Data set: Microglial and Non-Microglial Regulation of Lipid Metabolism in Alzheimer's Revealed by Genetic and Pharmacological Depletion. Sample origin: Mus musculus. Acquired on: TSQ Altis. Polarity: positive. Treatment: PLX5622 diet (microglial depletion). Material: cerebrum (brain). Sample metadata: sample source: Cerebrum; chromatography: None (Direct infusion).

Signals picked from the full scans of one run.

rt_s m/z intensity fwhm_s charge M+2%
373 716.2 2.4e5 36 - -
373 956.5 2.3e5 18 - -
374 704.2 3.1e5 10 - -
374 958.6 2.4e5 69 - -
374 974.8 2.2e5 23 - -
374 688.4 3.4e5 18 - -
375 687.2 3.5e5 22 - -
375 690.7 2.6e5 10 - -
375 881.4 2.3e5 37 - -
375 985.6 2.3e5 25 - -
375 992.7 2.2e5 21 1 -
376 721.0 2.7e5 16 - -
377 915.0 3.3e5 18 - -
377 972.1 3.0e5 14 - -
377 969.4 2.4e5 20 - -
377 906.7 2.4e5 35 - -
378 711.0 6.8e5 6 - -
378 601.4 3.4e5 20 1 -
378 633.3 2.8e5 6 - -
378 719.1 2.7e5 22 - -
378 868.1 2.3e5 21 - -
378 716.6 3.0e5 58 - -
378 882.7 2.6e5 22 - -
378 912.8 2.5e5 47 - -
379 941.8 2.6e5 38 - -
379 872.9 2.5e5 7 - -
379 879.6 2.5e5 217 - -
379 857.9 2.3e5 10 - -
379 866.0 2.3e5 33 - -
379 895.2 2.2e5 10 - -
379 965.1 2.2e5 17 - -
380 726.2 2.8e5 14 - -
380 899.9 2.6e5 6 - -
381 895.9 2.6e5 10 - -
381 970.2 2.5e5 23 - -
381 911.6 2.2e5 10 - -
381 937.5 2.2e5 10 - -
382 645.3 2.7e5 34 - -
382 920.9 2.3e5 22 - -
382 959.6 2.2e5 10 - -
382 828.8 3.3e5 8 - -
382 866.7 3.0e5 54 - -
382 916.7 2.4e5 38 - -
382 963.2 2.3e5 16 1 -
383 691.3 3.4e5 59 - -
383 877.5 2.4e5 20 - -
383 946.2 2.3e5 33 - -
383 980.2 2.3e5 23 - -
384 886.2 2.2e5 16 - -
385 914.7 3.3e5 17 - -
386 899.9 3.0e5 4 - -
387 871.1 2.5e5 5 - -
388 899.1 3.3e5 13 - -
388 720.6 3.0e5 22 - -
388 729.7 2.7e5 17 - -
388 939.9 2.3e5 17 - -
388 930.5 2.2e5 194 - -
389 669.2 2.6e5 8 - -
390 744.8 3.3e5 8 - -
390 927.6 2.7e5 10 - -
390 688.7 3.2e5 48 - -
390 938.9 2.5e5 12 - -
390 943.6 2.3e5 54 - -
390 990.2 2.2e5 16 1 -
391 826.3 4.5e5 20 - -
391 828.1 2.7e5 4 - -
391 881.6 2.4e5 180 - -
391 627.5 2.2e5 42 - -
392 914.1 4.2e5 5 - -
392 648.5 2.6e5 196 - -
392 882.3 2.3e5 11 - -
392 961.6 2.3e5 53 - -
392 980.7 2.3e5 19 - -
392 924.9 2.3e5 11 - -
393 822.2 5.5e5 8 1 -
393 936.6 2.6e5 28 - -
393 934.3 2.4e5 56 - -
393 615.3 2.4e5 34 - -
393 942.7 2.3e5 14 - -
393 891.6 2.3e5 58 - -
393 989.7 2.3e5 7 - -
394 725.6 4.4e5 5 - -
394 716.7 3.2e5 19 - -
394 621.3 3.1e5 199 - -
394 676.8 2.7e5 10 - -
394 877.7 2.5e5 18 - -
394 729.2 2.4e5 30 - -
394 923.8 2.3e5 44 - -
394 639.5 2.3e5 340 - -
394 897.4 3.6e5 18 - -
394 824.4 3.5e5 6 - -
394 667.5 2.8e5 24 - -
396 731.1 4.9e5 9 - -
396 677.6 2.5e5 6 - -
396 659.7 2.4e5 19 - -
397 647.6 3.4e5 160 - -
397 721.5 3.2e5 190 - -
397 887.5 2.4e5 32 - -
397 992.6 2.2e5 24 - -
397 954.6 2.2e5 8 - -
398 777.8 8.9e5 8 - -
398 967.6 2.5e5 25 - -
398 926.6 2.3e5 18 - -
398 949.9 2.2e5 179 - -
398 972.7 2.6e5 7 - -
398 970.4 2.5e5 19 - -
398 986.8 2.2e5 38 - -
399 721.1 2.8e5 7 - -
399 912.3 2.7e5 21 - -
399 875.9 2.3e5 11 - -
399 687.1 2.2e5 10 - -
400 915.5 2.6e5 12 - -
400 920.6 2.5e5 153 1 -
400 876.9 2.4e5 16 - -
400 972.1 2.3e5 21 - -
400 904.8 2.3e5 203 - -
400 661.2 2.2e5 21 - -
401 940.7 2.6e5 170 - -
402 827.7 3.3e5 13 - -
402 825.8 2.9e5 13 - -
402 621.6 2.9e5 6 - -
402 963.5 2.2e5 38 1 -
402 823.8 4.2e5 23 - -
402 869.8 3.2e5 19 - -
402 903.6 2.5e5 51 - -
402 929.7 2.5e5 20 - -
402 974.3 2.4e5 21 - -
402 957.2 2.3e5 21 - -
402 932.4 2.3e5 37 - -
403 715.6 2.7e5 47 - -
403 884.0 2.4e5 10 1 -
403 917.8 2.2e5 165 - -
403 982.7 2.2e5 165 - -
404 871.7 3.1e5 18 - -
404 863.6 2.7e5 371 - -
404 956.2 2.2e5 16 - -
405 902.6 2.7e5 14 1 -
405 892.3 2.4e5 186 - -
405 973.3 2.3e5 19 - -
405 909.1 2.3e5 154 1 -
406 899.6 5.2e5 206 - -
406 823.0 5.0e5 4 - -
406 952.4 2.7e5 13 - -
406 931.5 2.3e5 18 - -
406 945.8 2.3e5 11 - -
406 750.7 7.7e5 10 - -
406 749.5 7.1e5 9 - -
406 896.6 3.3e5 9 - -
406 933.2 2.8e5 31 - -
406 851.4 2.7e5 6 - -
406 886.6 2.7e5 194 - -
406 919.7 2.4e5 14 - -
406 629.1 2.3e5 13 - -
406 976.4 2.3e5 10 - -
406 998.7 2.3e5 217 - -
406 915.3 2.2e5 5 - -
407 896.4 4.0e5 35 - -
407 716.6 3.2e5 181 - -
407 677.3 2.3e5 11 - -
407 977.5 2.3e5 167 - -
407 910.9 2.3e5 12 - -
407 959.5 2.3e5 26 - -
407 951.4 2.2e5 179 - -
408 731.9 3.0e5 6 - -
408 727.2 2.9e5 8 - -
408 603.5 2.7e5 205 - -
408 713.5 2.6e5 183 - -
408 880.7 2.6e5 169 - -
409 729.6 3.1e5 320 - -
409 676.5 2.9e5 6 - -
410 914.8 3.7e5 164 - -
410 688.2 2.9e5 22 - -
410 716.8 2.4e5 8 - -
410 645.5 3.3e5 186 1 -
410 870.1 2.8e5 139 - -
410 943.5 2.2e5 5 - -
411 728.6 3.0e5 167 - -
411 905.0 2.6e5 10 - -
412 930.0 2.3e5 11 - -
413 718.9 2.5e5 8 - -
413 721.0 2.5e5 134 - -
413 720.1 2.3e5 154 - -
413 920.0 2.2e5 14 - -
414 871.0 2.7e5 25 - -
414 746.3 8.9e5 10 - -
414 728.2 2.8e5 149 - -
414 716.2 2.4e5 133 - -
414 890.2 2.3e5 17 - -
415 827.3 2.8e5 14 - -
415 744.3 2.7e5 132 - -
415 901.5 2.4e5 196 - -
415 874.5 2.3e5 165 - -
416 978.9 2.2e5 169 - -
417 974.7 2.6e5 152 - -
418 845.2 3.1e5 4 - -
418 690.7 2.4e5 144 - -
418 874.0 2.2e5 134 - -
418 971.4 2.7e5 140 - -
418 890.7 2.6e5 166 1 -
418 956.7 2.4e5 11 - -
